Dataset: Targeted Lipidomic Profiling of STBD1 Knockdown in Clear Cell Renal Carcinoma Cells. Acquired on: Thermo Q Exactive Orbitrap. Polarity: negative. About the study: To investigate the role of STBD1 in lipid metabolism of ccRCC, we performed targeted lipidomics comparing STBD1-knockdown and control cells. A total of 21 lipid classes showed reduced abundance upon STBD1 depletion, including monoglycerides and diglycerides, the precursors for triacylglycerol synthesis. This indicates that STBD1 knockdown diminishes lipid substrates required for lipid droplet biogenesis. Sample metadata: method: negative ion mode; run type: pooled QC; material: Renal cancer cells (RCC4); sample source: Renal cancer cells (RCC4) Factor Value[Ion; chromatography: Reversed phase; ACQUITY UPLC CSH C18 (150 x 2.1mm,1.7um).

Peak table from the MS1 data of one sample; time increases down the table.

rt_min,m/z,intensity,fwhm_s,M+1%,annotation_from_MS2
0.09,224.9084,6.9e5,12,-,
0.09,324.8462,4.5e5,9,-,
0.12,241.8987,3.0e5,11,-,
0.15,214.8796,4.2e5,13,-,
0.31,205.8393,3.4e5,6,-,
0.31,207.8364,3.3e5,6,-,
0.42,225.7981,2.3e5,27,-,
0.47,215.8456,3.4e5,19,26,
0.52,200.8512,1.1e6,19,4,
0.52,299.7764,8.2e5,17,-,
0.52,401.8808,2.3e5,17,38,
0.55,201.8488,3.0e5,19,-,
0.55,242.9056,2.5e5,21,-,
0.58,200.8583,5.2e6,21,-,
0.58,258.9007,1.8e6,21,-,
0.58,417.8759,1.1e6,17,41,
0.58,443.8235,6.7e5,17,28,
0.58,300.7844,5.4e5,17,-,
0.58,259.9006,3.9e5,19,8,
0.60,201.8585,1.3e6,21,6,
0.60,567.8295,3.7e5,16,44,
0.60,300.7765,2.6e5,17,-,
0.60,415.8815,2.3e5,16,23,
0.66,340.9403,5.9e5,19,23,
0.71,321.8142,5.2e5,25,-,
0.71,261.7751,2.3e5,25,-,
0.74,212.9104,1.1e6,5,-,
0.74,216.8534,5.4e5,9,-,
0.74,234.8196,3.1e5,25,-,
0.76,267.0735,3.0e7,5,11,
0.76,243.0621,7.2e6,5,-,
0.76,217.1190,6.6e5,6,-,
0.76,242.0797,5.4e5,6,-,
0.76,268.0704,2.3e5,5,-,
0.79,306.9193,2.4e6,5,-,
0.79,238.9314,1.5e6,5,-,
0.79,335.0611,1.5e6,6,-,
0.79,289.0678,6.9e5,6,-,
0.79,403.0473,6.6e5,5,-,
0.79,248.0539,5.7e5,5,-,
0.79,333.0928,5.6e5,6,13,
0.79,367.1053,4.0e5,6,-,
0.79,229.1555,3.0e5,6,-,
0.79,214.0482,2.8e5,8,-,
0.79,225.9861,2.7e5,5,-,
0.79,201.1240,2.2e5,5,-,
0.79,221.0929,2.2e5,5,-,
0.79,271.0056,2.0e5,6,-,
0.81,248.9604,3.7e6,6,-,
0.81,277.0737,2.3e6,6,-,
0.81,213.0489,8.8e5,6,-,
0.81,201.0376,6.4e5,5,-,
0.81,266.0841,6.0e5,6,28,
0.81,276.0774,5.7e5,5,-,
0.81,236.0151,5.0e5,6,-,
0.81,468.8969,4.7e5,6,-,
0.81,302.1011,3.0e5,9,-,
0.81,292.9870,2.6e5,5,-,
0.81,458.8682,2.5e5,5,-,
0.81,360.9744,2.2e5,5,-,
0.81,304.0029,2.1e5,5,-,
0.84,243.9680,2.0e6,8,-,
0.84,332.9221,4.5e5,6,-,
0.84,400.9095,4.4e5,6,-,
0.84,270.9893,4.1e5,6,-,
0.84,226.9626,3.1e5,6,-,
0.84,536.8843,3.1e5,6,-,
0.84,264.9345,2.8e5,6,-,
0.84,242.0467,2.4e5,5,-,
0.84,447.1346,2.2e5,5,20,
0.89,242.1761,4.8e5,11,14,
0.95,251.0596,2.6e5,8,-,
0.97,513.1224,2.3e6,8,33,
0.97,420.2508,2.0e6,6,24,
0.97,374.2451,1.3e6,6,21,
0.97,534.2282,1.3e6,8,40,
0.97,459.2029,1.2e6,8,24,
0.97,835.3883,8.7e5,8,49,
0.97,457.2449,3.7e5,6,29,
0.97,511.2146,2.4e5,8,30,
0.97,568.1414,2.3e5,10,48,
1.00,265.1480,4.4e6,6,12,
1.00,449.1740,3.0e5,6,25,
1.00,309.1713,2.5e5,8,24,
1.00,558.1196,2.2e5,9,31,
1.02,293.1762,4.3e6,6,19,C17H25O4-
1.02,431.1843,1.5e6,6,20,
1.02,236.1052,7.8e5,6,13,
1.02,221.1544,5.2e5,6,15,
1.02,372.1850,2.1e5,5,27,
1.05,356.9145,2.2e6,11,25,
1.05,239.1287,3.7e5,6,19,
1.05,325.0787,2.5e5,6,17,
1.05,393.1015,2.3e5,6,-,
1.05,238.8146,2.2e5,11,-,
1.05,354.9201,2.2e5,11,16,
1.08,340.9404,8.4e5,29,23,
1.13,666.0602,1.2e6,14,48,
1.26,200.8585,1.8e6,30,-,
1.26,258.9008,6.1e5,30,-,
1.26,201.8586,4.5e5,32,5,
1.26,325.1846,3.0e5,10,19,
1.29,653.3021,2.4e5,13,33,
1.37,524.2787,2.3e5,10,28,LPE 22:6; C27H44NO7P [M-H]-
1.43,500.2789,3.6e5,8,29,
1.43,339.2002,2.3e5,11,24,
1.51,528.2738,2.5e5,8,27,
1.79,540.3311,7.2e5,9,28,
1.84,478.2942,5.1e5,15,26,LPE 18:1; C23H46NO7P [M-H]-
1.84,566.3467,4.7e5,16,33,LPC 18:1; C26H52NO7P [M+HCOO]-
1.87,573.3905,1.2e7,10,30,
1.87,572.3845,7.7e5,10,-,
1.87,641.3780,6.0e5,10,34,
1.87,513.3692,4.7e5,10,31,
1.87,599.3206,3.7e5,10,33,LPI 18:0; C27H53O12P [M-H]-
1.87,709.3655,2.2e5,10,38,
1.95,485.3381,3.1e6,10,27,
1.95,506.2890,3.0e5,10,32,C24H45NO8P-
1.95,553.3257,2.3e5,8,34,
2.01,795.2746,7.9e5,8,51,
2.01,671.2684,2.8e5,10,37,
2.12,436.2840,7.0e5,8,23,C21H43NO6P-
2.52,568.3629,6.3e5,10,31,
2.64,480.3102,4.3e5,9,24,
2.64,327.1274,3.0e5,8,8,
2.82,667.5338,3.5e5,7,44,
2.82,429.1956,2.3e5,8,28,
3.07,464.3152,4.8e5,10,26,C23H47NO6P-
3.47,396.2184,2.9e5,9,28,
3.50,465.3049,7.8e5,10,31,
3.93,355.1585,3.6e6,10,17,
3.93,610.3910,8.0e5,10,42,
3.93,374.1323,7.7e5,10,26,
3.93,594.3962,7.5e5,10,44,
3.93,400.1562,5.5e5,11,28,
3.93,293.1761,4.9e5,10,18,C17H25O4-
3.93,384.1613,3.2e5,13,22,
3.93,378.9186,2.5e5,11,7,
3.93,316.9481,2.4e5,11,6,
3.93,514.8935,2.2e5,10,11,
3.93,446.9061,2.1e5,11,-,
3.93,353.1640,2.0e5,10,21,
4.11,381.1742,5.6e5,10,21,
4.14,723.5961,6.7e5,8,44,
4.14,457.2267,2.3e5,10,37,
4.81,205.8394,1.6e6,6,-,
4.81,207.8364,1.5e6,6,-,
4.81,215.8682,6.7e5,6,-,
4.81,209.8335,5.0e5,6,-,
4.81,217.8652,3.9e5,6,-,
4.81,229.9204,3.4e5,6,-,
4.81,231.9314,3.3e5,6,-,
4.81,255.8221,3.1e5,6,-,
4.81,219.8452,3.0e5,6,-,
4.81,257.8192,2.8e5,6,-,
4.81,231.9174,2.6e5,6,-,
4.81,221.8422,2.1e5,6,-,
5.31,443.2479,2.5e5,10,28,
5.44,865.5030,5.8e5,19,58,
5.58,473.2828,3.1e5,8,38,
5.58,582.8809,2.2e5,9,-,
5.60,383.1897,4.4e6,8,26,
5.60,402.1636,9.9e5,6,28,
5.60,666.4535,7.3e5,6,56,
5.60,293.1761,6.8e5,9,21,C17H25O4-
5.60,650.4587,5.7e5,6,60,
5.60,316.9480,4.3e5,9,7,
5.60,452.9230,3.9e5,9,11,
5.60,384.9356,3.8e5,9,5,
5.60,248.9604,3.6e5,9,-,
5.60,428.1874,3.6e5,9,34,
5.60,378.9185,3.5e5,9,11,
5.60,461.1447,3.3e5,8,24,
5.60,520.9103,3.1e5,9,10,
5.60,283.2644,3.1e5,8,16,
5.60,446.9060,2.8e5,9,10,
5.60,235.9258,2.7e5,9,-,
5.60,588.8981,2.7e5,9,8,
5.60,455.1461,2.5e5,8,-,
5.60,514.8934,2.4e5,11,13,
5.60,459.1441,2.3e5,8,-,
5.60,458.1452,2.3e5,8,-,
5.60,242.9433,2.2e5,9,-,
5.60,381.1952,2.1e5,8,27,
5.60,412.1925,2.0e5,11,26,
5.68,867.5184,2.0e5,15,51,PG 44:11; C50H77O10P [M-H]-
5.82,915.5998,2.2e5,8,60,
5.87,505.3329,2.0e5,8,41,C33H45O4-
6.43,793.5032,3.7e5,21,49,PG 38:6; C44H75O10P [M-H]-
6.51,881.5193,2.2e5,8,45,PI 38:6; C47H79O13P [M-H]-
6.56,819.5188,2.2e6,15,52,PG 40:7; C46H77O10P [M-H]-
6.56,1354.7850,1.6e6,6,72,
6.56,1422.7727,3.0e5,6,74,
6.56,887.5061,2.3e5,21,45,C47H77NaO12P-
6.67,1151.7058,1.7e6,8,65,
6.70,1219.6932,3.9e5,8,63,
6.83,719.5350,7.1e5,10,41,SM 32:1;O2; C37H75N2O6P [M+HCOO]-
6.83,881.5193,2.0e5,6,50,PI 38:6; C47H79O13P [M-H]-
6.94,907.5346,3.5e5,10,58,
6.97,1356.8005,3.6e5,6,75,
7.02,722.4982,9.2e5,10,45,PC 28:0; C36H72NO8P [M+HCOO]-
7.05,745.5507,1.2e6,10,41,SM 34:2;O2; C39H77N2O6P [M+HCOO]-
7.07,526.4479,6.4e5,7,49,C31H60NO5-
7.07,516.4191,6.2e5,7,40,
7.07,1153.7217,3.6e5,7,72,
7.10,857.5189,8.0e5,8,56,
7.13,833.5185,4.5e5,15,49,PI 34:2; C43H79O13P [M-H]-
7.18,748.5136,7.1e5,16,47,
7.21,883.5344,3.6e6,8,54,
7.21,951.5216,4.5e5,10,59,C48H81NaO15P-
7.21,1019.5090,2.2e5,10,59,
7.26,909.5502,4.6e5,8,59,PI 40:6; C49H83O13P [M-H]-
7.29,716.5322,7.3e5,6,48,C39H74NO10-
7.29,706.5031,3.4e5,6,42,
7.32,721.5505,2.4e5,10,47,SM 32:0;O2; C37H77N2O6P [M+HCOO]-
7.37,859.5346,4.1e5,8,-,PI 36:3; C45H81O13P [M-H]-
7.48,742.5479,5.6e5,7,45,C41H76NO10-
7.48,733.5506,4.3e5,10,41,
7.48,732.5189,3.0e5,7,32,
7.51,883.5345,9.2e5,7,46,
7.51,821.5344,2.7e5,21,57,PG 40:6; C46H79O10P [M-H]-
7.54,828.5628,2.4e6,8,45,
7.54,896.5503,3.1e5,8,41,
7.54,721.5029,2.0e5,8,-,
7.56,860.5379,2.1e5,10,-,
7.65,824.5454,1.1e6,10,53,PC 36:5; C44H78NO8P [M+HCOO]-
7.67,747.5181,1.0e6,20,47,
7.67,885.5499,1.0e6,10,54,
7.67,871.5345,2.4e5,7,44,PI 37:4; C46H81O13P [M-H]-
7.73,897.5501,2.3e5,8,48,PI 39:5; C48H83O13P [M-H]-
7.73,718.5475,2.1e5,8,-,C39H76NO10-
7.75,753.5418,8.3e5,10,42,
7.78,841.5208,2.7e5,18,68,C43H79NaO12P-
7.78,762.5309,2.4e5,13,53,
7.81,773.5340,2.5e6,16,47,C42H79O10P [M-H]-
7.81,800.5452,4.9e5,23,52,PC 34:3; C42H78NO8P [M+HCOO]-
7.84,1068.6684,2.0e6,7,59,C53H98NO20-
7.84,1136.6557,4.3e5,7,66,
7.84,1058.6399,3.7e5,7,60,
7.86,737.5916,7.0e5,6,48,
7.86,727.5628,4.7e5,6,48,
7.86,754.5813,2.0e5,6,-,
7.89,740.5465,1.9e7,8,41,
7.89,808.5344,2.0e6,8,44,
7.89,739.5404,1.3e6,8,-,
7.89,876.5210,8.8e5,8,47,
7.89,736.4920,6.9e5,8,39,PE 36:5; C41H72NO8P [M-H]-
7.89,944.5084,4.2e5,8,50,
7.89,798.5048,2.5e5,8,48,
7.89,1012.4955,2.3e5,8,38,
7.92,730.5467,5.4e5,7,49,
7.92,720.5188,3.8e5,8,-,
7.94,909.5498,2.6e6,7,53,PI 40:6; C49H83O13P [M-H]-
7.94,762.5734,3.2e5,7,46,
7.94,977.5375,2.7e5,7,55,C50H83NaO15P-
8.00,830.4944,3.0e5,8,43,
8.02,762.5071,1.9e6,8,44,
8.08,850.5607,8.4e5,13,66,PC 38:6; C46H80NO8P [M+HCOO]-
8.08,883.5403,6.7e5,8,53,
8.08,903.5222,3.3e5,11,58,C44H81NaO15P-
8.08,951.5279,2.2e5,8,65,
8.11,747.5660,1.2e7,10,43,
8.11,906.6162,4.4e6,6,54,C47H88NO15-
8.11,815.5535,1.7e6,10,48,
8.11,974.6033,9.5e5,6,48,
8.11,860.6109,5.4e5,6,-,
8.11,896.5874,5.3e5,6,63,C46H87NO13 [M+Cl]-
8.11,687.5442,4.3e5,10,46,
8.11,805.5251,2.6e5,8,40,
8.13,835.5344,6.0e6,11,47,PI 34:1; C43H81O13P [M-H]-
8.13,737.5373,7.8e5,8,47,
8.16,834.5294,1.6e6,8,-,
8.16,876.5760,7.5e5,11,53,PC 40:7; C48H82NO8P [M+HCOO]-
8.16,799.5504,7.1e5,8,-,PG 38:3; C44H81O10P [M-H]-
8.16,738.5079,4.2e5,8,39,
8.16,383.3531,4.2e5,8,21,C24H47O3-
8.16,265.1479,3.6e5,7,-,
8.16,937.5810,3.1e5,7,-,PI 42:6; C51H87O13P [M-H]-
8.16,856.5104,2.4e5,7,65,C46H76NNaO10P-
8.16,674.5129,2.4e5,7,-,
8.16,747.5205,2.2e5,7,-,
8.19,861.5497,1.1e7,8,49,
8.19,760.5577,9.2e5,6,23,
8.19,761.5337,5.8e5,5,35,PG 35:1; C41H79O10P [M-H]-
8.19,473.2825,4.5e5,11,33,
8.19,772.6096,4.1e5,8,-,
8.19,929.5371,3.1e5,11,77,C46H83NaO15P-
8.19,530.2691,2.0e5,7,-,
8.21,885.5498,3.1e7,8,53,
8.21,750.5291,5.0e6,11,40,PC 30:0; C38H76NO8P [M+HCOO]-
8.21,818.5169,5.2e5,11,57,
8.24,782.6380,8.7e6,10,48,
8.24,585.3289,2.1e6,6,42,
8.24,953.5371,1.2e6,8,62,
8.24,850.6251,1.1e6,10,45,
8.24,781.6317,4.2e5,10,-,
8.24,1021.5235,3.5e5,6,55,
8.24,722.6156,3.0e5,10,47,
8.26,911.5655,3.3e6,6,52,PI 40:5; C49H85O13P [M-H]-
8.26,551.4945,4.5e5,6,30,
8.26,1070.6840,3.2e5,5,63,
8.26,918.6130,3.0e5,10,61,
8.26,979.5530,2.1e5,8,-,
8.29,561.5229,1.1e6,6,35,
8.29,659.5135,3.7e5,8,41,
8.29,773.5814,2.5e5,8,46,SM 36:2;O2; C41H81N2O6P [M+HCOO]-
8.32,554.4789,2.8e6,7,35,C33H64NO5-
8.32,544.4503,9.2e5,7,32,
8.35,776.5448,1.1e7,15,47,
8.35,844.5321,1.2e6,13,50,
8.35,810.5653,5.1e5,10,49,
8.35,912.5202,4.8e5,11,53,
8.35,766.5144,2.5e5,10,48,
8.35,980.5072,2.1e5,11,49,
8.35,716.5234,2.0e5,11,33,
8.37,760.5134,1.5e6,11,47,PS 34:1; C40H76NO10P [M-H]-
8.40,826.5607,2.3e6,8,50,
8.40,894.5474,2.7e5,10,41,
8.40,836.5815,2.1e5,8,57,C46H82NO7P [M+HCOO]-
8.43,720.4973,9.1e6,8,48,C41H71NO7P-
8.43,747.5181,2.6e6,11,42,PG 34:1; C40H77O10P [M-H]-
8.43,788.4852,8.0e5,8,43,C42H72NNaO9P-
8.43,856.4719,2.9e5,8,46,
8.45,788.5244,2.0e6,8,52,
8.45,786.5293,1.2e6,23,-,PS 36:2; C42H78NO10P [M-H]-
8.45,810.5294,5.7e5,8,47,
8.48,852.5761,2.0e6,11,63,PC 38:5; C46H82NO8P [M+HCOO]-
8.48,1420.0612,2.2e5,6,87,
8.48,920.5643,2.0e5,14,47,
8.51,744.5633,3.2e7,8,49,C41H78NO10-
8.51,734.5344,5.0e6,6,47,
8.51,580.4948,4.0e6,6,41,C35H66NO5-
8.51,812.5509,3.0e6,6,45,
8.51,698.5573,2.0e6,6,36,
8.51,761.5531,1.7e6,6,43,
8.51,858.5408,1.3e6,6,51,
8.51,570.4659,7.5e5,8,38,
8.51,836.5441,7.3e5,10,56,PS 40:5; C46H80NO10P [M-H]-
8.51,783.5730,5.1e5,8,42,
8.51,597.4848,3.8e5,6,54,
8.51,880.5383,3.5e5,8,-,
8.51,694.4721,2.6e5,8,-,
8.53,746.5142,1.9e6,9,-,
8.53,908.6318,8.3e5,8,66,
8.53,786.5701,2.0e5,6,-,
8.56,749.5813,5.7e6,10,46,SM 34:0;O2; C39H81N2O6P [M+HCOO]-
8.56,817.5695,6.7e5,10,42,
8.56,878.5917,5.5e5,13,61,PC 40:6; C48H84NO8P [M+HCOO]-
8.56,773.5338,3.9e5,13,50,PG 36:2; C42H79O10P [M-H]-
8.56,689.5596,2.6e5,10,54,
8.59,802.5606,7.0e6,19,50,PC 34:2; C42H80NO8P [M+HCOO]-
8.59,834.5652,2.0e5,10,55,
8.61,688.4923,1.1e6,8,37,
8.61,870.5479,9.5e5,13,48,
8.61,787.5321,6.1e5,23,-,
8.61,938.5361,3.6e5,11,49,
8.64,722.5131,1.1e6,8,46,
8.67,887.5658,5.8e6,7,53,
8.67,738.5083,1.6e6,8,47,PE 36:4; C41H74NO8P [M-H]-
8.67,955.5538,4.9e5,7,54,
8.67,849.5501,4.4e5,10,62,PI 35:1; C44H83O13P [M-H]-
8.69,828.5765,4.4e6,15,50,
8.69,875.5657,3.0e5,12,59,PI 37:2; C46H85O13P [M-H]-
8.72,714.5081,2.1e6,13,45,
8.72,775.5504,8.1e5,16,-,
8.72,896.5637,6.0e5,10,53,
8.72,782.4957,3.0e5,8,42,
8.72,964.5506,2.4e5,12,54,
8.72,761.5823,2.1e5,10,58,
8.75,556.4949,4.8e5,7,37,C33H66NO5-
8.75,546.4662,2.2e5,7,-,
8.78,764.5222,4.2e6,8,48,
8.78,836.5809,6.1e5,10,51,
8.78,832.5102,5.4e5,8,56,C44H76NNaO10P-
8.78,900.4972,2.2e5,8,57,
8.81,852.5761,1.0e6,8,-,PC 38:5; C46H82NO8P [M+HCOO]-
8.81,790.5354,6.9e5,5,50,
8.86,797.6045,3.9e7,10,45,
8.86,796.5985,2.4e6,10,-,
8.86,865.5916,2.3e6,13,42,
8.86,1175.7747,1.2e6,8,87,
8.86,1550.2093,6.2e5,8,117,
8.86,787.5753,6.0e5,8,-,
8.86,1618.1957,2.6e5,8,80,
8.86,1178.1920,2.1e5,6,-,
8.89,575.5386,8.7e7,8,37,
8.89,746.5132,1.1e7,8,50,
8.89,674.4553,6.7e5,8,32,
8.89,814.5007,5.8e5,8,50,
8.89,933.5788,5.5e5,18,46,
8.89,737.5833,4.8e5,10,60,
8.89,1499.1182,3.1e5,6,68,
8.89,789.5737,2.2e5,11,-,
8.89,797.6655,2.0e5,9,-,
8.91,565.5098,8.2e6,8,32,
8.91,574.5325,6.0e6,6,-,
8.91,790.5617,2.6e6,11,53,
8.91,529.5328,2.4e6,8,36,
8.91,592.5288,1.3e6,8,39,
8.91,643.5263,8.6e5,9,25,
